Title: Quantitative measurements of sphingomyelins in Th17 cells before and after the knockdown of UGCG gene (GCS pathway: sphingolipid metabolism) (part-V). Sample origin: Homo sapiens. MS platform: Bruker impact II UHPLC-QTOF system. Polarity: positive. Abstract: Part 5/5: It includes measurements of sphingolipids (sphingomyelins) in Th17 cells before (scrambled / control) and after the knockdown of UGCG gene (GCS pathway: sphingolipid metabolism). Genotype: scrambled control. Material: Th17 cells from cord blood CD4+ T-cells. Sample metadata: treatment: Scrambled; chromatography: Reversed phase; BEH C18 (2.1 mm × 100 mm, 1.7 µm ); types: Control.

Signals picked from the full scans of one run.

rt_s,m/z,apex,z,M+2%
575,326.842,8.0e2,-,-
577,192.886,1.4e3,-,-
578,314.323,1.3e3,-,-
578,569.497,8.3e2,-,-
578,245.901,8.3e2,-,-
579,960.889,1.1e3,1,-
579,894.843,9.7e2,1,-
579,659.480,9.3e2,-,-
580,981.817,1.5e3,1,-
580,916.775,1.2e3,-,-
580,405.349,8.8e2,-,-
580,694.463,7.9e2,-,-
581,859.747,4.1e3,1,27
581,565.553,2.8e3,1,-
581,244.877,1.7e3,-,-
581,843.774,1.3e3,1,-
581,537.523,9.5e2,-,-
581,289.255,8.1e2,-,-
581,564.357,7.6e2,-,-
582,703.508,8.6e2,-,-
582,628.496,1.2e3,-,-
582,736.572,8.7e2,-,-
583,393.294,8.9e2,-,-
585,955.802,2.4e3,1,38
585,934.873,1.9e3,1,25
586,576.408,1.1e3,-,-
586,543.339,9.8e2,-,-
586,329.860,8.2e2,-,-
587,308.953,7.7e2,-,-
589,387.232,1.1e3,-,-
591,214.251,9.0e2,-,-
591,547.401,8.6e2,-,-
592,908.859,4.6e3,1,28
592,913.814,1.6e3,1,-
593,306.036,1.2e3,-,-
594,623.452,7.8e2,-,-
597,488.356,9.3e2,-,-
598,922.874,9.8e2,-,-
598,944.807,9.1e2,-,-
598,969.818,8.3e2,-,-
